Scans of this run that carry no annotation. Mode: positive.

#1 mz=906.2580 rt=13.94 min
221.0840 1.00
73.0467 0.82
149.0447 0.76
341.0165 0.65
281.0502 0.62
359.0268 0.50
355.0695 0.48
285.0099 0.42
225.0424 0.41
239.0941 0.27

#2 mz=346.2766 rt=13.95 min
75.0260 1.00
286.2191 0.62
304.2293 0.26
117.0728 0.16
93.0365 0.09
287.2222 0.06
242.2287 0.06
230.2115 0.04
89.0415 0.04
260.2399 0.03

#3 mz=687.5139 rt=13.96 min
75.0259 1.00
117.0726 0.30
286.2198 0.14
226.1795 0.09
304.2295 0.05
328.2676 0.04
447.4033 0.03
93.0363 0.03
182.1906 0.02
105.0960 0.02

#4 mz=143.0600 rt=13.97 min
143.0635 1.00
69.0447 0.29
75.0259 0.15
88.8938 0.08
54.9412 0.05

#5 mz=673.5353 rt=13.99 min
75.0259 1.00
117.0728 0.32
286.2188 0.21
328.2664 0.10
304.2300 0.10
93.0364 0.06
89.0414 0.04
76.0253 0.01
287.2206 0.01

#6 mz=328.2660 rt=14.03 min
75.0260 1.00
286.2189 0.15
117.0729 0.14
93.0365 0.07
304.2305 0.06
89.0415 0.04
242.2304 0.02
76.0252 0.01
98.9841 0.01
277.7219 0.01

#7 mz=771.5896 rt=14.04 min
360.2372 1.00
149.0446 0.48
328.2659 0.14
286.2188 0.11
361.2397 0.09
75.0259 0.09
167.0549 0.04
641.8768 0.02
167.0817 0.02
345.8279 0.02

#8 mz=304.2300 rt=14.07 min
286.2192 1.00
304.2292 0.42
75.0262 0.24
133.0645 0.21
242.2291 0.13
287.2198 0.08
161.0588 0.04
111.1164 0.04
253.0473 0.04
88.0572 0.04

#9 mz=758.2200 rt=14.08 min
281.0507 1.00
149.0447 0.77
73.0467 0.56
299.0611 0.52
221.0841 0.51
341.0170 0.33
225.0425 0.23
359.0276 0.20
355.0690 0.14
344.9753 0.13

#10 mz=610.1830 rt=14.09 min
73.0467 1.00
221.0838 0.76
355.0689 0.69
285.0097 0.54
281.0510 0.49
149.0448 0.33
268.9783 0.31
299.0626 0.14
239.0932 0.08
517.6573 0.08

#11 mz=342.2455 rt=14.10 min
75.0260 1.00
301.1404 0.75
117.0729 0.11
302.1444 0.06
293.7447 0.06
93.0362 0.04
245.0798 0.04
76.0290 0.04
76.0247 0.04

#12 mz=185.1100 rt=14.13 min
167.0998 1.00
143.0634 0.53
185.1108 0.29
75.0260 0.22
69.0447 0.18
169.0794 0.09
91.9954 0.02

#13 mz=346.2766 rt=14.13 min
75.0260 1.00
286.2195 0.61
304.2299 0.31
117.0730 0.16
93.0367 0.07
287.2213 0.06
89.0415 0.05
305.2310 0.05
242.2301 0.04
230.2115 0.04

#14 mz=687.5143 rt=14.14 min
75.0260 1.00
117.0730 0.28
286.2206 0.12
328.2666 0.10
226.1804 0.10
93.0370 0.07
304.2306 0.05
183.1744 0.03
89.0419 0.03
324.1210 0.02

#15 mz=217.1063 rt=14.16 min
217.1044 1.00
155.0699 0.52
173.0806 0.40
111.0441 0.10
83.0490 0.06
205.0442 0.05
75.0195 0.03

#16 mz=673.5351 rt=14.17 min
75.0259 1.00
117.0728 0.32
286.2190 0.21
304.2294 0.11
328.2659 0.09
93.0363 0.07
89.0414 0.04
107.0523 0.01

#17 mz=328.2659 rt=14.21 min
75.0260 1.00
117.0730 0.15
286.2192 0.13
93.0366 0.07
304.2290 0.07
89.0415 0.04
76.0255 0.01
107.0522 0.01
242.2301 0.01
287.2231 0.01

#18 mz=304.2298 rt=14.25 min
286.2197 1.00
304.2286 0.47
133.0642 0.45
75.0261 0.30
69.0698 0.12
287.2238 0.11
111.1170 0.10
242.2302 0.08
161.0589 0.07
197.8294 0.05

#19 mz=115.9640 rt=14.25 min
75.0260 1.00
88.0756 0.17
70.0648 0.14
63.0226 0.12
72.0807 0.12
72.0274 0.11
69.0696 0.11
89.0597 0.10
74.0961 0.09
59.0491 0.08

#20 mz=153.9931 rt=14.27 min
117.9594 1.00
101.0110 0.43
89.0018 0.40
79.9966 0.38
112.9666 0.35
71.9402 0.26
92.0065 0.22
140.9755 0.21
119.9570 0.20
80.9953 0.15

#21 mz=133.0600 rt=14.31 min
105.0698 1.00
117.9594 0.40
89.0018 0.21
79.9966 0.12
106.0731 0.07
103.0540 0.06
79.0542 0.06
119.9566 0.05
115.9638 0.05
115.0542 0.04

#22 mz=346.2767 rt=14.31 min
75.0260 1.00
286.2193 0.61
304.2300 0.29
117.0728 0.15
93.0365 0.09
287.2223 0.07
242.2299 0.05
230.2118 0.03
89.0414 0.03
305.2299 0.03

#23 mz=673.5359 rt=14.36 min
75.0260 1.00
117.0728 0.32
286.2189 0.20
304.2300 0.12
328.2649 0.12
93.0366 0.07
335.3827 0.02
504.9907 0.02
252.2877 0.02
89.0412 0.02

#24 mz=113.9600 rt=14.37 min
71.0290 1.00
62.0239 0.98
82.0136 0.95
53.0188 0.23
78.0368 0.22
69.0316 0.13
79.0540 0.09
100.0241 0.08
67.0216 0.08
69.0699 0.08

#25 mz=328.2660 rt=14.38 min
75.0260 1.00
286.2199 0.16
98.9840 0.12
117.0725 0.10
93.0366 0.09
245.8658 0.08
246.8631 0.06
304.2293 0.03
84.9594 0.03
89.0416 0.03

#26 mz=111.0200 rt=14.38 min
88.0041 1.00
78.9989 0.90
89.0017 0.50
83.9965 0.38
98.9611 0.32
79.9964 0.29
56.9648 0.27
72.9369 0.12
61.0074 0.12
77.9986 0.12

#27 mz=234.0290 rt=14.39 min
217.1063 1.00
173.0806 0.60
188.0240 0.29
155.0701 0.29
111.0438 0.28
189.0212 0.27
84.9594 0.24
162.9697 0.17
207.0309 0.12
163.0051 0.12

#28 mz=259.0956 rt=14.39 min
219.0538 1.00
173.0481 0.92
191.0587 0.55
129.0219 0.15
147.0327 0.15
84.9594 0.08
143.0851 0.07
227.1051 0.05
91.0539 0.05
199.0744 0.05

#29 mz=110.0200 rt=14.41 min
72.9369 1.00
88.0040 0.93
77.9986 0.88
78.9988 0.73
87.0038 0.66
71.9401 0.48
70.0125 0.25
90.9475 0.22
98.9613 0.21
82.9964 0.18

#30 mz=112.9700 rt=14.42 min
89.0018 1.00
79.9965 0.56
81.9954 0.49
71.9400 0.22
72.9370 0.20
91.0009 0.16
72.9905 0.14
96.0805 0.14
100.9567 0.12
90.0004 0.11

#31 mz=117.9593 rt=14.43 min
75.0259 1.00
113.9634 0.70
58.0651 0.49
91.0540 0.44
76.9328 0.37
59.0492 0.36
89.0593 0.32
85.0066 0.18
100.1120 0.17
72.0807 0.13

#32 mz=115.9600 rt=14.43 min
75.0259 1.00
88.0755 0.60
84.0111 0.38
72.0278 0.30
63.0225 0.28
70.0649 0.24
82.9940 0.23
83.9936 0.22
83.0142 0.13
74.9374 0.12

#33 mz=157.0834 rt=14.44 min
115.9639 1.00
74.9374 0.27
157.0832 0.18
56.9649 0.08
97.9533 0.06
127.9638 0.02
72.9370 0.02
98.9612 0.02
78.9969 0.02
106.9916 0.02

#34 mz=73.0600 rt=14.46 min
73.0648 1.00

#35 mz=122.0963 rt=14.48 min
61.0074 1.00
70.0125 0.92
56.9650 0.38
79.0177 0.24
77.0202 0.08
86.0255 0.04
122.0962 0.03
70.9804 0.02

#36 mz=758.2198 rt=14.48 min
281.0506 1.00
149.0446 0.83
73.0467 0.58
299.0613 0.53
221.0836 0.49
341.0173 0.29
359.0278 0.23
225.0419 0.21
344.9745 0.16
282.0500 0.13

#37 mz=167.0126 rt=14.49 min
84.9595 1.00
137.0595 0.11
142.9666 0.09
125.9641 0.08
124.9561 0.08
126.9719 0.07
108.9612 0.05
125.9860 0.05
84.9376 0.04
85.9452 0.04

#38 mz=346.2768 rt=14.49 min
75.0259 1.00
286.2189 0.60
304.2294 0.28
117.0728 0.16
93.0364 0.07
287.2216 0.06
242.2292 0.04
89.0414 0.04
230.2107 0.04
260.2404 0.03

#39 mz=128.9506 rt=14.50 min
111.9681 1.00
112.9665 0.71
77.0009 0.12
125.9838 0.09
85.0067 0.09
86.0062 0.09
109.9690 0.08
89.0595 0.06
71.9401 0.06
84.0807 0.06

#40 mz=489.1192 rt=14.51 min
107.0490 1.00
177.0545 0.25
249.0565 0.17
221.0610 0.16
161.0591 0.13
205.0497 0.04
149.0596 0.04
195.0657 0.03
108.0523 0.03
297.8837 0.02

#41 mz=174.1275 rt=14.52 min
132.0035 1.00
174.1275 0.32
133.0647 0.28
104.0084 0.23
122.0191 0.19
113.9639 0.15
84.9596 0.14
150.0143 0.11
133.9272 0.11
133.0069 0.09

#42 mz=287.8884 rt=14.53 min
193.0857 1.00
167.0701 0.79
133.0645 0.55
161.0594 0.33
153.0543 0.24
209.0599 0.24
255.0646 0.20
194.0890 0.18
211.0749 0.15
105.0696 0.14

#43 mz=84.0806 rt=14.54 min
84.0805 1.00
56.0497 0.29

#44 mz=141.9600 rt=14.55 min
70.0125 1.00
61.0074 0.85
79.0177 0.43
56.9649 0.08
113.9634 0.06
77.0203 0.04
100.9567 0.04
86.0255 0.03
97.9685 0.03
102.0129 0.03

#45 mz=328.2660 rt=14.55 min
75.0260 1.00
246.8618 0.84
218.8668 0.44
98.9841 0.35
208.8829 0.29
264.8722 0.28
190.8717 0.27
236.8776 0.25
117.0730 0.16
286.2190 0.11

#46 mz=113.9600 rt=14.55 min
72.9371 1.00
82.0138 0.70
62.0238 0.44
79.0540 0.43
71.0289 0.38
96.0807 0.19
69.0698 0.18
73.0646 0.17
81.9958 0.15
91.0009 0.14

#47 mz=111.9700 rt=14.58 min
88.0040 1.00
89.0016 0.70
70.0124 0.64
56.9649 0.56
78.9987 0.53
61.0074 0.51
79.0177 0.26
79.9964 0.23
71.9402 0.14
98.9608 0.13

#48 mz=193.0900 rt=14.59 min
161.0594 1.00
107.9596 0.84
133.0645 0.64
111.9681 0.38
151.9495 0.33
151.9795 0.25
128.9636 0.12
108.9610 0.11
110.9531 0.11
162.0632 0.07

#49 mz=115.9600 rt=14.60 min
75.0260 1.00
88.0756 0.95
70.0650 0.35
113.9638 0.23
69.0699 0.20
59.0494 0.20
56.9650 0.15
72.0808 0.15
83.9935 0.14
72.0277 0.14

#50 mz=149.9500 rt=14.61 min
121.0645 1.00
73.0646 0.50
113.9634 0.32
103.0539 0.30
131.0489 0.29
59.0493 0.29
132.0033 0.25
93.0697 0.24
122.0679 0.16
81.0696 0.14

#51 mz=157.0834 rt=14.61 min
115.9639 1.00
157.0833 0.95
113.9635 0.26
74.9375 0.24
72.9370 0.18
56.9650 0.17
78.9970 0.15
106.9916 0.15
114.9654 0.12
111.9681 0.07

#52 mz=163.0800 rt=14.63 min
105.0334 1.00
135.0803 0.92
107.0491 0.92
89.0596 0.58
131.0492 0.45
121.9574 0.37
82.0136 0.37
145.0647 0.36
57.0701 0.35
113.9634 0.33

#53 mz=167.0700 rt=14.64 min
84.9595 1.00
167.0700 0.30
137.0595 0.19
126.9718 0.06
125.9859 0.06
125.9641 0.05
108.9612 0.04
124.9561 0.04
142.9668 0.04
85.9452 0.03

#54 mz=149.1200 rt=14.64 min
121.0646 1.00
73.0647 0.69
59.0493 0.38
103.0540 0.29
96.0330 0.29
131.0490 0.29
93.0698 0.21
121.0283 0.17
105.0388 0.17
132.0034 0.15

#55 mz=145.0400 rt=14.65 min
103.9554 1.00
121.9660 0.34
104.0085 0.33
122.0190 0.28
100.0755 0.17
62.9291 0.16
84.9596 0.07
131.9615 0.06
72.0089 0.06
63.0038 0.05

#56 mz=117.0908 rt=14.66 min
75.0259 1.00
59.0493 0.49
88.0755 0.34
113.9635 0.32
89.0596 0.29
117.0910 0.23
72.0807 0.17
70.0651 0.16
73.0645 0.12
100.1118 0.10

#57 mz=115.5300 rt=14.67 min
88.0755 1.00
75.0260 0.81
70.0651 0.42
69.0698 0.33
71.0291 0.24
62.0240 0.24
82.0136 0.22
56.9651 0.19
72.0807 0.16
82.9941 0.15

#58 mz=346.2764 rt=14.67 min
75.0261 1.00
286.2192 0.63
304.2301 0.28
117.0729 0.16
93.0366 0.07
287.2230 0.06
242.2300 0.05
305.2322 0.04
230.2115 0.04
89.0415 0.03

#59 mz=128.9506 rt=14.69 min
111.9682 1.00
112.9665 0.24
77.0010 0.12
86.0062 0.10
125.9839 0.09
83.0854 0.09
70.9418 0.08
89.0596 0.08
84.0807 0.06
69.0699 0.05

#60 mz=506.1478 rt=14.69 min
107.0490 1.00
177.0542 0.41
221.0607 0.18
249.0559 0.18
161.0591 0.16
195.0653 0.10
205.0494 0.06
108.0523 0.03
248.0614 0.03
255.1310 0.02

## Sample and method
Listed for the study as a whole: Bacteria, Fungi
Mass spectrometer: Q Exactive Plus
Method: reverse phase LC-MS/MS, Q Exactive Plus
Material: wood shavings extract
Extract: 50% methanol soak
Dataset: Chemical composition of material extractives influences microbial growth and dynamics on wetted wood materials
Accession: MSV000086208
